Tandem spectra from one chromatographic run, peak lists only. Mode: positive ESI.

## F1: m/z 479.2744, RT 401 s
[95.087: 124; 136.060: 189; 149.182: 105; 177.128: 149; 206.959: 125; 207.050: 108; 218.168: 138; 251.080: 110; 251.923: 105; 257.140: 105; 257.306: 114; 306.147: 111; 336.947: 141; 338.305: 105; 360.361: 111; 366.188: 108; 370.029: 141; 373.855: 111; 407.460: 132; 434.245: 106; 460.167: 116; 479.276: 999]

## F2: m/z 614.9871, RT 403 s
[89.058: 326; 133.086: 278; 166.085: 309; 189.044: 210; 199.093: 205; 217.116: 220; 251.083: 198; 303.111: 217; 365.002: 200; 407.199: 203; 408.202: 241; 452.233: 222; 580.670: 924; 581.002: 437; 581.343: 517; 581.657: 229; 585.990: 266; 586.321: 403; 586.410: 217; 596.019: 224; 612.988: 200; 614.988: 999]

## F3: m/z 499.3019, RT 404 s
[89.062: 47; 93.070: 81; 105.108: 42; 124.079: 78; 144.070: 44; 189.084: 55; 207.051: 47; 213.942: 49; 233.067: 55; 260.851: 44; 261.147: 999; 262.145: 239; 263.199: 90; 264.042: 46; 265.210: 52; 279.159: 47; 292.090: 45; 312.001: 48; 322.174: 44; 455.211: 44; 467.097: 43; 497.371: 56]

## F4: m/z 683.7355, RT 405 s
[133.086: 174; 166.086: 208; 188.104: 123; 223.114: 168; 243.141: 120; 291.230: 161; 300.266: 137; 363.181: 137; 402.862: 117; 403.365: 131; 489.599: 125; 495.267: 180; 552.623: 123; 613.653: 166; 639.374: 397; 656.529: 123; 659.359: 129; 665.996: 117; 681.718: 138; 681.772: 200; 682.068: 245; 683.736: 999]

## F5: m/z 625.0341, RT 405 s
[267.943: 22; 269.933: 28; 290.926: 31; 329.960: 27; 331.955: 42; 349.960: 27; 351.960: 23; 391.978: 26; 393.970: 48; 407.208: 28; 413.976: 36; 415.972: 42; 455.988: 45; 475.996: 47; 477.989: 65; 540.007: 181; 541.010: 49; 558.019: 68; 622.028: 999; 622.690: 55; 623.031: 394; 625.032: 232]

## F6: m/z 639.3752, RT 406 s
[102.068: 52; 111.036: 44; 124.082: 49; 133.084: 57; 144.080: 56; 147.079: 62; 166.089: 83; 177.113: 68; 217.133: 41; 247.205: 58; 248.209: 39; 271.149: 51; 291.227: 57; 407.199: 83; 451.224: 87; 495.253: 64; 551.290: 45; 595.348: 91; 595.672: 57; 637.364: 81; 637.701: 140; 639.373: 999]

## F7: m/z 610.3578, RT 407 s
[121.065: 55; 124.077: 64; 133.086: 116; 144.076: 84; 165.091: 79; 166.092: 72; 177.109: 61; 199.097: 65; 233.070: 63; 247.206: 63; 277.100: 61; 363.173: 79; 451.222: 123; 495.251: 79; 565.989: 74; 566.324: 55; 566.670: 63; 580.996: 58; 608.020: 110; 608.356: 106; 608.687: 173; 610.357: 999]

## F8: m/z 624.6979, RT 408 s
[353.957: 20; 393.971: 47; 413.973: 30; 415.973: 24; 455.986: 38; 475.993: 35; 477.987: 70; 540.005: 135; 541.010: 25; 558.013: 56; 581.007: 21; 622.029: 999; 623.032: 206; 624.698: 41]

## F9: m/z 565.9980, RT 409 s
[89.060: 70; 102.068: 52; 121.064: 65; 133.087: 101; 144.075: 60; 155.069: 63; 174.069: 53; 177.115: 106; 199.093: 46; 233.068: 53; 247.207: 50; 251.082: 57; 291.230: 47; 363.177: 72; 407.203: 80; 419.221: 71; 451.231: 110; 495.252: 72; 522.286: 48; 563.987: 192; 564.324: 264; 565.995: 999]

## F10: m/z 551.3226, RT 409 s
[80.053: 46; 89.060: 40; 121.064: 47; 133.088: 78; 166.093: 52; 177.111: 71; 196.088: 55; 196.109: 34; 199.092: 53; 233.070: 56; 247.205: 42; 277.094: 37; 291.236: 44; 331.176: 40; 363.180: 49; 407.204: 68; 451.229: 99; 463.245: 42; 495.255: 55; 549.315: 202; 549.651: 172; 551.321: 999]

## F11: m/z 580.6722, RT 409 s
[121.068: 122; 144.075: 86; 163.028: 94; 177.113: 93; 207.047: 74; 218.100: 81; 225.131: 77; 233.069: 97; 247.204: 96; 277.094: 196; 284.137: 95; 451.225: 141; 463.252: 95; 495.254: 95; 536.642: 87; 536.990: 80; 537.292: 85; 541.966: 90; 563.987: 74; 578.669: 319; 578.998: 286; 580.668: 999]

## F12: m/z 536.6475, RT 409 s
[89.059: 61; 111.073: 62; 121.067: 112; 133.087: 67; 144.075: 57; 147.082: 79; 177.113: 111; 189.039: 62; 189.128: 67; 233.070: 130; 243.118: 87; 247.208: 94; 407.204: 113; 441.232: 63; 449.199: 70; 451.230: 140; 463.247: 60; 495.249: 152; 525.290: 58; 534.640: 233; 534.976: 317; 536.643: 999]

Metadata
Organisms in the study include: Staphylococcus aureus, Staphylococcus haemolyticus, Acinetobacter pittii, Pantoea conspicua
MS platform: maXis
Preparation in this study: 50% MeOH extraction of bacterial isolates; C18 reversed-phase UHPLC, Bruker maXis Impact QTOF, positive mode LC-MS/MS, 5 uL injection.
Method: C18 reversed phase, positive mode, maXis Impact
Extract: 50% methanol
Title: Metabolome vs Metagenome Project
Repository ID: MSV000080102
